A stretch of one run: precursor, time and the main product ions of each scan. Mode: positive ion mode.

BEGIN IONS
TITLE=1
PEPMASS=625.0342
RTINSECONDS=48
622.029 100
623.032 18
540.006 10
477.990 4
558.017 3
END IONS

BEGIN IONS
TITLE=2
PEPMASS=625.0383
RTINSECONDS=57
622.029 100
623.032 18
540.006 11
477.989 4
558.016 4
END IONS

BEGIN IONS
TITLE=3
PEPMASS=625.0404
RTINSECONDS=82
622.029 100
623.032 17
540.006 10
477.989 4
558.016 4
END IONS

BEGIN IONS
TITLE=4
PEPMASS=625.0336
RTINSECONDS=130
622.029 100
623.032 17
540.006 10
477.989 3
558.017 3
END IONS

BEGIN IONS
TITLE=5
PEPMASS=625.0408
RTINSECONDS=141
622.029 100
623.032 17
540.006 10
477.989 4
558.017 4
END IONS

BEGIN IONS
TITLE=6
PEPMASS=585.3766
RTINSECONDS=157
585.376 100
102.091 34
202.109 32
284.184 11
558.020 10
123.116 9
385.268 7
302.198 5
184.174 5
402.209 5
403.239 4
285.191 3
145.053 3
END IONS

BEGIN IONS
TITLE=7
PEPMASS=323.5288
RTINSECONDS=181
202.108 100
145.050 62
123.117 28
203.112 14
84.082 13
95.084 8
243.152 8
99.045 7
102.088 7
143.097 5
81.072 5
228.123 5
END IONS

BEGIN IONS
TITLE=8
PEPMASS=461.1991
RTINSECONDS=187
461.201 100
459.184 35
285.129 3
END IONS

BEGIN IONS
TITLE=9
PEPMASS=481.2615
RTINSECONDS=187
481.260 100
129.105 11
159.090 7
84.080 4
479.263 4
END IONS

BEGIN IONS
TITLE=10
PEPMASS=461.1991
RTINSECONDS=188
461.199 100
459.185 22
458.332 3
END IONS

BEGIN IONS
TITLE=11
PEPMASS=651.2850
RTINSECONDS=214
651.284 100
649.269 17
622.029 7
129.101 5
END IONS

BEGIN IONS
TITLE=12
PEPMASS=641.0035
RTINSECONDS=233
333.063 100
602.020 19
334.065 18
622.024 4
110.072 4
385.046 4
129.101 3
END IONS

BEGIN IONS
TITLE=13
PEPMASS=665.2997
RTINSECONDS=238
665.297 100
622.029 26
129.102 7
475.203 5
602.030 5
623.030 4
663.294 4
136.077 3
86.096 3
END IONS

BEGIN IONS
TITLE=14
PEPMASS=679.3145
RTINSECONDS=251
679.315 100
120.081 3
129.104 3
END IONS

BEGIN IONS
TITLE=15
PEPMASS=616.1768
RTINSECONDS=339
616.177 100
557.165 34
558.169 13
614.183 8
540.004 4
559.172 3
555.166 3
558.020 2
477.989 2
475.998 2
393.969 2
455.985 1
543.149 1
END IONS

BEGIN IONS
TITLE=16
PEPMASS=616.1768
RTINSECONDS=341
616.178 100
557.164 30
558.167 12
614.179 7
555.168 2
559.171 2
498.151 1
539.999 1
END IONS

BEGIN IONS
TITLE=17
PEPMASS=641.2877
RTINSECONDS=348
300.112 100
233.077 79
367.150 37
119.086 35
166.041 29
175.045 23
367.651 23
434.188 14
242.081 10
437.194 9
236.092 9
434.684 8
153.032 7
245.096 7
END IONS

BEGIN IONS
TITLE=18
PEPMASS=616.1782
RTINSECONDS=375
616.177 100
557.165 38
540.006 17
558.166 11
614.177 8
558.022 6
477.989 4
351.962 4
475.990 3
413.981 3
395.962 3
572.158 2
373.963 2
391.980 2
END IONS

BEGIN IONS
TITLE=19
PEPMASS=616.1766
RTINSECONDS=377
616.177 100
557.167 30
540.010 15
558.166 8
614.182 7
558.021 6
477.990 6
475.990 5
393.969 5
415.973 4
559.168 4
331.951 4
557.100 3
457.986 3
END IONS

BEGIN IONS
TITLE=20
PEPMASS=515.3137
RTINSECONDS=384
459.249 100
104.107 39
313.275 22
146.982 19
460.253 17
478.329 6
86.097 5
314.281 4
END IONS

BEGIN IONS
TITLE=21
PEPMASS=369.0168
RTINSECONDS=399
134.099 100
58.962 87
145.100 85
247.930 84
122.096 80
END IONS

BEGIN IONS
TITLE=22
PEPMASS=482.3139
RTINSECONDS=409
283.264 100
284.269 21
341.307 20
342.313 6
244.088 5
285.274 4
482.312 4
402.352 4
END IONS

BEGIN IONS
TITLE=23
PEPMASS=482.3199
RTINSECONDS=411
283.265 100
341.305 25
284.267 20
342.310 6
285.275 3
85.103 3
482.318 3
END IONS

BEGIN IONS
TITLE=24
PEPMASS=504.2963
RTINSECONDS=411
283.264 100
504.296 43
284.267 20
102.093 12
380.309 10
120.964 8
341.309 6
461.259 5
125.002 4
367.221 4
END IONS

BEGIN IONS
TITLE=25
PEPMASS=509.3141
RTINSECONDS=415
509.314 100
507.297 18
339.289 3
END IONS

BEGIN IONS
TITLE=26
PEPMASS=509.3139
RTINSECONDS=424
509.315 100
507.327 41
367.320 5
339.267 5
339.291 4
END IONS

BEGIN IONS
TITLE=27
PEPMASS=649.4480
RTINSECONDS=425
649.450 100
184.075 11
647.713 2
646.402 2
END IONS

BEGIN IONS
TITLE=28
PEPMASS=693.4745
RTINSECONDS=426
693.477 100
184.075 11
END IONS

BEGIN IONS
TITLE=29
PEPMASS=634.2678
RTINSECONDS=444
311.295 100
510.285 49
634.263 44
312.298 28
204.033 20
368.354 16
511.286 9
512.288 6
226.953 5
369.361 4
184.073 3
142.937 3
END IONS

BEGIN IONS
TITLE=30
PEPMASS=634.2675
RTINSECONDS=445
311.295 100
634.268 44
510.284 28
312.299 20
368.352 15
511.290 12
204.030 12
184.074 6
142.940 5
369.358 4
313.302 3
END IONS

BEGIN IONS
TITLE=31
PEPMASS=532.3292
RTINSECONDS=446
311.296 100
532.332 30
312.301 17
102.096 9
313.301 5
END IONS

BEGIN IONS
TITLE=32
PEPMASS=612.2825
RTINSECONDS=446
532.328 100
311.296 55
533.330 29
312.298 19
102.092 14
408.344 12
534.331 8
425.327 4
89.062 4
438.358 4
415.259 3
409.347 3
END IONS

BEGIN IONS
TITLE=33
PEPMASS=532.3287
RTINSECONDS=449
311.295 100
532.330 31
312.300 17
102.092 13
408.344 6
END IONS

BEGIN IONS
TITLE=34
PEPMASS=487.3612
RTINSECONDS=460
487.362 100
485.110 11
END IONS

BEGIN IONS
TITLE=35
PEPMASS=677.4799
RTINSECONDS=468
677.482 100
184.075 13
200.957 2
END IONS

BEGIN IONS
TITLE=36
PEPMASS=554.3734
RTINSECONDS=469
554.374 100
184.074 16
552.403 5
340.326 4
216.921 4
END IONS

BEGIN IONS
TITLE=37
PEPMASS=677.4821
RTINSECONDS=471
677.482 100
184.074 21
107.087 5
END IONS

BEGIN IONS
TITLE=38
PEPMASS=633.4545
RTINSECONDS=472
633.455 100
158.965 13
311.297 9
226.951 6
510.283 5
184.079 5
567.278 5
END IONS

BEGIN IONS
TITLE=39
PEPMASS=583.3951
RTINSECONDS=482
583.395 100
519.262 3
END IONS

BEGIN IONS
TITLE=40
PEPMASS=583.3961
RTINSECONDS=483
583.394 100
558.020 8
END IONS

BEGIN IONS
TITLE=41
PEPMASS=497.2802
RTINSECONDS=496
497.278 100
441.219 17
442.223 7
371.268 6
90.976 5
184.072 4
END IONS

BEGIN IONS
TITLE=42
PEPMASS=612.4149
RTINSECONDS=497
612.416 100
359.217 3
483.228 3
389.251 3
283.267 3
301.211 2
END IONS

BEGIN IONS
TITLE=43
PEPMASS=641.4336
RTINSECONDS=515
641.433 100
639.396 13
283.265 7
505.274 5
184.888 3
END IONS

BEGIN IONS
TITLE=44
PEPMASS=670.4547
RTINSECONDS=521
670.456 100
668.611 6
311.298 5
622.016 5
283.268 5
311.260 4
184.078 3
265.965 3
END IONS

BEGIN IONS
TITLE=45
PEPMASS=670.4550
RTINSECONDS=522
670.458 100
311.294 8
283.266 5
389.252 3
117.091 3
668.607 3
312.296 2
667.413 2
623.026 2
668.409 2
284.267 2
END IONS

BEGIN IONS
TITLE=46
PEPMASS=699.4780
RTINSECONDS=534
699.479 100
184.073 76
339.290 12
311.292 9
226.952 6
364.257 4
696.646 3
158.965 3
337.269 3
340.282 3
END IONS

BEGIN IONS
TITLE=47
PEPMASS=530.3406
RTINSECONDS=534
530.339 100
528.323 25
527.399 9
158.963 5
END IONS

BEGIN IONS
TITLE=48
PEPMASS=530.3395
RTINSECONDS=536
530.339 100
527.388 49
528.395 21
528.326 14
90.978 5
END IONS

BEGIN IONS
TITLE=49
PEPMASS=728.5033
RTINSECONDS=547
728.500 100
184.074 35
146.982 18
339.289 8
361.270 8
362.279 8
668.496 7
669.453 6
523.471 5
542.484 5
337.276 5
725.506 4
585.528 4
545.452 4
END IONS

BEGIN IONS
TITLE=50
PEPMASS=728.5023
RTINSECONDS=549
728.498 100
184.074 34
146.981 12
339.289 9
669.453 7
545.461 7
337.273 6
361.272 5
523.482 5
668.502 5
362.274 4
544.505 4
725.547 4
725.833 4
END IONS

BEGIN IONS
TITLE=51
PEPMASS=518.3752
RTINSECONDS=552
361.193 100
417.256 57
473.318 30
362.194 26
418.257 19
305.129 19
474.325 10
306.138 5
451.375 5
249.070 4
END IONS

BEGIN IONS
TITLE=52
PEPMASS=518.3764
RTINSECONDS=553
361.194 100
417.256 55
473.320 28
362.196 27
305.130 26
418.261 14
474.324 11
306.137 6
451.377 6
249.069 5
158.966 4
363.193 4
362.149 3
END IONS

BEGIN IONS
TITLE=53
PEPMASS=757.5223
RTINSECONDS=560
184.074 100
757.523 54
146.983 32
697.476 12
573.487 11
754.535 10
551.501 9
571.469 7
696.469 7
549.490 6
695.467 6
755.540 5
698.481 4
185.077 4
END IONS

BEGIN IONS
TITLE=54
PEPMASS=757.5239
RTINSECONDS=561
184.074 100
757.519 42
146.982 28
754.538 10
573.484 10
697.478 9
551.503 6
571.465 6
695.463 5
86.096 4
185.079 4
755.543 4
574.492 3
END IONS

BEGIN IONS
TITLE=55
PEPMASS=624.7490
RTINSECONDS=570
622.029 100
623.031 18
540.006 10
558.016 4
477.989 4
END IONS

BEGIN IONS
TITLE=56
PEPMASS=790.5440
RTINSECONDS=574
184.074 100
787.044 50
787.544 32
605.549 28
790.534 19
786.539 18
164.010 17
603.535 16
649.519 16
788.043 14
651.536 11
606.555 10
604.537 9
747.498 8
END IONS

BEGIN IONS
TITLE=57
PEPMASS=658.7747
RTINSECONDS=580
658.777 100
320.865 12
252.880 11
226.948 8
END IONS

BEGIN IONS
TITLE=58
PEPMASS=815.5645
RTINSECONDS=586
184.074 100
815.561 94
812.524 27
208.000 25
813.520 16
185.078 13
627.535 10
628.534 6
629.547 5
605.549 4
208.995 4
164.008 3
673.516 3
267.266 3
END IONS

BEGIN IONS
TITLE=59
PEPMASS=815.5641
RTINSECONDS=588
184.075 100
815.563 97
812.521 29
207.998 28
813.523 15
185.077 8
628.533 8
605.545 6
627.528 6
216.923 5
812.603 5
226.953 5
629.548 4
780.566 4
END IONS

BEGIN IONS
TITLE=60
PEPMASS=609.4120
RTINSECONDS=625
609.416 100
129.988 16
265.964 12
158.966 11
200.950 9
226.954 9
216.920 5
218.922 5
END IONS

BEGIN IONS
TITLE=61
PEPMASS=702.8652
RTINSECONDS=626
226.952 100
158.964 30
265.962 15
362.930 8
294.944 8
218.921 5
576.500 5
129.987 5
430.914 4
158.936 4
END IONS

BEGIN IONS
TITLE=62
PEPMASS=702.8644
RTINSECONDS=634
226.951 100
158.965 19
362.928 15
265.961 9
430.911 8
90.977 7
197.972 6
294.940 5
227.954 4
END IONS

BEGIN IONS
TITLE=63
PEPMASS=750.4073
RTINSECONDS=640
709.381 100
710.384 48
711.380 46
712.383 18
226.951 9
216.923 5
713.379 4
243.945 4
158.965 3
END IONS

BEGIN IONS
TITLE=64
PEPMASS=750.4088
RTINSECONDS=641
709.383 100
711.380 48
710.384 45
712.382 18
226.953 5
END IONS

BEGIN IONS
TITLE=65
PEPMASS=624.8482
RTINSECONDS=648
622.028 100
623.032 17
540.004 11
226.952 6
558.015 4
477.990 4
END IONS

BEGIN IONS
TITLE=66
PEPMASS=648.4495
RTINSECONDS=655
648.448 100
226.951 23
347.179 14
441.294 10
216.926 10
158.967 8
265.965 5
147.118 5
239.965 4
END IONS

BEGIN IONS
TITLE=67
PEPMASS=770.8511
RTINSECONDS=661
226.952 100
362.926 20
430.914 11
158.964 11
265.963 9
294.939 6
90.976 4
129.988 4
227.958 4
164.010 3
727.471 3
END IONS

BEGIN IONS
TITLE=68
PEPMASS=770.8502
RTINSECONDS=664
226.952 100
158.965 18
362.924 17
430.916 15
265.963 13
90.977 5
294.937 5
227.958 4
129.987 4
727.474 4
END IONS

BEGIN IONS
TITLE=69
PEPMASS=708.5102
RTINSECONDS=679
663.454 100
607.392 96
551.329 88
495.268 58
664.455 46
552.333 43
608.393 35
226.953 25
265.964 22
496.267 16
665.448 11
158.963 11
609.401 9
439.203 9
END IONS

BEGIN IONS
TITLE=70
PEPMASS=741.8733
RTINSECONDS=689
265.962 100
226.951 70
158.964 18
129.987 18
362.927 9
197.974 8
599.499 7
469.923 6
200.953 6
430.909 5
401.937 5
266.966 4
686.810 4
294.935 4
END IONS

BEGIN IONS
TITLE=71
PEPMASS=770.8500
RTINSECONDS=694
226.952 100
362.926 20
158.965 19
430.914 14
265.964 12
294.941 9
90.978 6
129.989 5
498.896 3
227.957 3
END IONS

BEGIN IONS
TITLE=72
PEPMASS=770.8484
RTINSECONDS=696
226.952 100
362.927 19
158.966 14
430.916 9
265.963 8
294.938 6
90.978 5
227.957 3
END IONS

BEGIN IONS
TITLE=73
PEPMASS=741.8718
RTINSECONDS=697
265.963 100
226.952 67
129.988 31
158.964 16
401.937 15
90.977 14
362.928 13
200.953 11
266.964 10
469.919 8
197.983 8
599.513 7
227.957 6
336.923 5
END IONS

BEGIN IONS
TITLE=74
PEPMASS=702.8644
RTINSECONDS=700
226.952 100
158.965 21
362.930 13
294.940 7
90.978 6
430.912 5
265.963 5
129.990 5
227.957 4
END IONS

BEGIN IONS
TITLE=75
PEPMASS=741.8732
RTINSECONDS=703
265.963 100
226.952 95
129.988 23
158.964 16
401.941 13
197.978 8
362.924 7
200.953 7
90.975 7
469.926 7
266.966 7
430.914 5
599.510 5
END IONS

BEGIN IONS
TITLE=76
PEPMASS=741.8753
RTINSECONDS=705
265.964 100
226.953 83
129.989 19
158.964 17
197.975 15
266.967 14
401.938 12
362.923 11
430.911 10
294.938 10
200.952 6
227.955 6
90.974 5
END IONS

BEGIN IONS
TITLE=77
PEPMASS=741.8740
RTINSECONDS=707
226.952 100
265.963 91
158.966 22
401.936 18
197.976 16
129.989 15
362.927 8
90.976 8
227.956 7
469.924 6
333.950 6
266.962 5
200.950 5
430.911 5
END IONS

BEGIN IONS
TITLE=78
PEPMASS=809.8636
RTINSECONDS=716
265.962 100
226.952 94
362.927 26
158.965 23
401.940 16
129.990 13
430.911 13
469.923 11
363.929 7
90.978 6
197.975 6
447.906 5
216.924 5
294.939 5
END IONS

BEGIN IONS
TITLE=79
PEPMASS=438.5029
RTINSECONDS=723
438.504 100
129.988 7
END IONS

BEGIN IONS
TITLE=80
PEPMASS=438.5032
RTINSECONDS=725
438.504 100
129.987 3
END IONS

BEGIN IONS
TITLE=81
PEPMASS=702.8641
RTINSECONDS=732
226.952 100
158.965 22
362.928 15
430.915 7
90.977 7
227.956 5
294.941 4
END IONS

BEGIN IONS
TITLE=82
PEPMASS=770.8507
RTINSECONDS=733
226.952 100
158.965 24
362.927 23
430.915 12
164.009 8
306.897 8
288.920 8
296.866 7
184.078 7
90.976 6
216.924 5
727.467 5
120.964 5
385.275 5
END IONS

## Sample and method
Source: Mus musculus
Mass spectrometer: impact
Preparation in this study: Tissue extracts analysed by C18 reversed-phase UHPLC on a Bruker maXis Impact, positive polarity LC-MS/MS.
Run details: material: cervix; treatment: Trichomonas colonization; method: C18 RP-UHPLC positive maXis Impact
Repository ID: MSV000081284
